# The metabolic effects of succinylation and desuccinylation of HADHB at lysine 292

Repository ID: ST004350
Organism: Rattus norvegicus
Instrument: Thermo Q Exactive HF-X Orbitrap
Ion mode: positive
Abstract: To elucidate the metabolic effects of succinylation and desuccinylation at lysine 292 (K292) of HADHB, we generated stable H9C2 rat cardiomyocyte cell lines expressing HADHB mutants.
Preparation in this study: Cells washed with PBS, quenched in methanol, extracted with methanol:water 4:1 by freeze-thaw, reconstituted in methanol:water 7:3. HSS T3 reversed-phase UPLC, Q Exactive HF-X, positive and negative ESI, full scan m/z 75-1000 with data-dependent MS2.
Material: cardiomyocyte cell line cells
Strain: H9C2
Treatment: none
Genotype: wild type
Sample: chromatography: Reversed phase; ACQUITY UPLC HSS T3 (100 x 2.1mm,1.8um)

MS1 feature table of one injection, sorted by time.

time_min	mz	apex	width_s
8.77	408.257	3.6e6	5
8.77	354.992	3.6e6	5
8.77	209.014	3.5e6	4
8.77	308.091	3.4e6	6
8.77	160.984	3.3e6	3
8.77	522.357	3.0e6	4
8.77	385.753	3.0e6	3
8.77	284.296	2.9e6	9
8.77	729.585	2.9e6	6
8.77	98.962	2.8e6	4
8.77	143.981	2.6e6	4
8.77	496.342	2.5e6	6
8.77	127.034	2.5e6	4
8.77	721.560	2.5e6	6
8.77	704.525	2.1e6	4
8.77	84.508	2.1e6	7
8.77	445.409	2.0e6	6
8.77	148.060	2.0e6	12
8.77	195.021	1.7e6	7
8.77	403.740	1.6e6	6
8.78	358.368	1.0e7	6
8.78	166.086	4.9e6	18
8.78	344.262	4.0e6	7
8.78	778.570	3.9e6	5
8.78	420.763	3.2e6	4
8.78	150.506	3.1e6	26
8.78	256.264	2.8e6	8
8.78	95.061	2.0e6	5
8.78	428.373	1.6e6	8
8.79	84.045	6.5e6	35
8.79	146.165	3.3e6	30
8.79	90.092	2.6e6	25
8.79	675.544	1.9e6	7
8.79	793.555	1.3e6	6
8.81	407.756	5.6e6	8
8.81	237.945	3.4e6	14
8.81	278.971	3.0e6	13
8.81	76.040	2.8e6	19
8.81	338.342	2.3e6	16
8.81	524.297	2.2e6	6
8.81	728.560	2.2e6	5
8.81	217.979	1.8e6	10
8.82	130.492	6.7e6	37
8.82	115.016	4.1e6	8
8.82	208.991	2.5e6	18
8.82	150.005	2.0e6	21
8.82	102.510	1.5e6	9
8.82	80.948	1.4e6	10
8.82	79.990	1.0e6	6
8.82	162.984	1.0e6	6
8.82	98.061	8.9e5	9
8.83	236.957	2.8e6	38
8.83	116.015	2.6e6	7
8.83	94.503	1.2e6	6
8.83	143.034	1.1e6	8
8.84	173.078	1.0e6	11
8.86	206.992	3.7e6	11
8.86	307.510	3.1e6	14
8.86	348.071	2.2e6	9
8.86	93.504	2.0e6	10
8.86	151.507	1.8e6	5
8.86	282.279	1.3e6	5
8.86	440.359	1.0e6	6
8.87	218.985	2.5e6	38
8.87	252.019	2.2e6	14
8.87	195.123	9.8e5	6
8.87	228.196	8.2e5	8
8.88	204.995	6.9e6	25
8.88	129.139	3.7e6	43
8.88	137.530	3.4e6	29
8.89	215.981	3.2e6	27
8.89	370.355	2.8e6	22
8.89	193.006	2.2e6	29
8.89	129.992	1.3e6	9
8.89	126.022	1.2e6	6
8.89	89.080	9.9e5	7
8.89	187.036	9.4e5	7
8.91	140.011	8.9e6	41
8.91	591.981	6.7e6	23
8.91	227.126	2.8e6	38
8.91	149.506	1.8e6	26
8.91	113.108	1.2e6	6
8.91	89.024	1.1e6	4
8.91	115.076	1.1e6	6
8.91	110.006	1.1e6	8
8.92	296.926	6.1e6	24
8.92	835.254	3.4e6	9
8.92	610.187	2.1e6	14
8.92	537.166	1.1e6	10
8.93	147.031	4.0e6	31
8.93	99.044	1.0e6	9
8.94	835.202	2.7e6	8
8.97	213.983	7.9e6	29
8.97	934.234	1.5e6	3
8.99	83.063	2.0e6	19
8.99	549.967	1.8e6	23
8.99	115.087	1.6e6	23
9.01	105.520	4.6e6	30
9.01	112.112	2.8e6	42
9.01	110.035	1.7e6	16
9.01	202.970	1.1e6	7
9.02	116.524	5.2e6	38
9.02	150.056	3.1e6	29
9.02	197.018	2.4e6	13
9.02	126.535	1.5e6	19
9.02	171.993	1.2e6	19
9.03	125.530	2.6e6	43
9.03	102.115	2.4e6	12
9.03	112.023	1.1e6	20
9.03	117.025	9.4e5	6
9.03	82.023	8.7e5	7
9.04	99.014	6.9e6	29
9.04	146.020	6.7e6	34
9.04	119.025	2.1e6	27
9.04	194.022	2.0e6	24
9.04	519.136	1.7e6	8
9.04	241.002	1.3e6	22
9.04	270.934	1.2e6	14
9.04	277.971	1.2e6	25
9.04	357.932	1.1e6	23
9.04	408.918	1.0e6	17
9.04	127.034	1.0e6	41
9.04	440.087	9.8e5	19
9.04	205.056	9.3e5	7
9.06	169.977	9.6e6	35
9.06	88.510	8.6e6	25
9.06	215.011	8.6e6	38
9.06	165.983	5.1e6	31
9.06	370.963	4.2e6	17
9.06	174.953	3.4e6	25
9.06	199.975	2.3e6	22
9.06	113.107	1.1e6	29
9.06	160.010	1.1e6	6
9.06	313.964	9.4e5	13
9.06	238.952	9.3e5	25
9.07	238.028	8.5e6	30
9.07	364.479	5.6e6	23
9.07	181.978	3.2e6	35
9.07	119.523	3.0e6	22
9.07	197.009	2.9e6	6
9.07	352.305	1.1e6	20
9.07	131.035	9.7e5	10
9.07	163.124	9.1e5	15
9.07	89.003	8.0e5	13
9.08	172.956	8.7e6	31
9.08	77.999	3.1e6	20
9.09	138.495	6.9e6	23
9.09	110.012	5.2e6	22
9.09	167.998	4.8e6	44
9.09	145.035	4.7e6	28
9.09	329.935	2.5e6	22
9.09	137.988	2.1e6	31
9.09	322.465	1.1e6	5
9.09	140.021	8.0e5	3
9.11	90.009	6.7e6	25
9.11	114.526	3.4e6	32
9.11	107.518	1.3e6	17
9.11	297.927	1.2e6	22
9.11	294.931	1.0e6	10
9.11	167.982	9.4e5	7
9.12	263.011	8.5e5	7
9.12	253.963	8.4e5	41
9.12	81.053	8.4e5	6
9.13	126.022	1.4e6	19
9.13	122.025	1.1e6	21
9.14	202.016	2.1e6	24
9.14	235.959	1.7e6	16
9.14	239.011	9.0e5	32
9.14	233.959	8.8e5	23
9.14	186.118	8.6e5	11
9.16	232.961	1.7e6	25
9.16	378.958	1.5e6	30
9.17	97.515	7.1e6	30
9.17	364.982	1.6e6	21
9.17	121.024	1.2e6	11
9.17	90.075	8.3e5	8
9.18	149.016	8.7e5	9
9.18	372.964	8.0e5	8
9.19	84.081	8.8e6	28
9.19	332.934	2.3e6	26
9.19	106.539	9.0e5	20
9.19	91.028	8.7e5	8
9.19	129.492	7.9e5	10
9.21	252.967	1.4e6	24
9.21	128.042	1.3e6	33
9.21	83.067	1.0e6	16
9.21	110.036	9.8e5	14
9.21	213.016	8.8e5	11
9.21	281.022	8.1e5	12
9.21	239.030	8.0e5	7
9.21	195.021	7.9e5	5
9.22	82.023	8.4e5	18
9.22	103.051	7.7e5	13
9.23	197.022	1.6e6	23
9.23	99.011	1.3e6	24
9.23	102.533	8.8e5	17
9.24	143.040	2.2e6	35
9.24	132.536	9.7e5	35
9.24	149.059	7.8e5	10
9.24	149.988	7.7e5	14
9.26	197.017	2.0e6	12
9.26	208.070	1.9e6	28
9.27	154.004	8.2e5	6
9.28	185.050	1.6e6	26
9.28	98.516	1.3e6	7
9.28	292.234	9.6e5	8
9.28	163.124	9.6e5	14
9.28	186.044	8.6e5	5
9.28	186.024	8.4e5	12
9.29	115.522	2.5e6	26
9.29	225.032	8.7e5	6
9.31	274.274	8.0e5	11
9.32	227.060	3.2e6	30
9.32	109.979	8.1e5	4
9.33	166.023	9.3e5	23
9.41	153.077	8.5e5	17
9.43	165.994	3.0e6	30
9.44	385.346	7.9e5	14
9.46	136.940	1.0e6	20
9.47	610.180	1.9e6	6
9.48	120.966	8.3e5	51
9.49	110.014	1.1e6	5
9.52	95.086	2.6e6	29
9.55	84.045	5.8e6	22
9.65	85.077	2.0e6	11
9.66	197.017	1.6e6	6
9.70	80.050	1.0e7	59
9.73	101.071	1.5e6	21
9.73	115.051	9.8e5	16
9.78	80.050	8.9e6	6
9.78	85.089	7.8e5	8
9.81	84.045	4.9e6	3
9.84	80.050	8.6e6	10
9.87	197.023	1.6e6	18
9.97	84.045	5.2e6	10
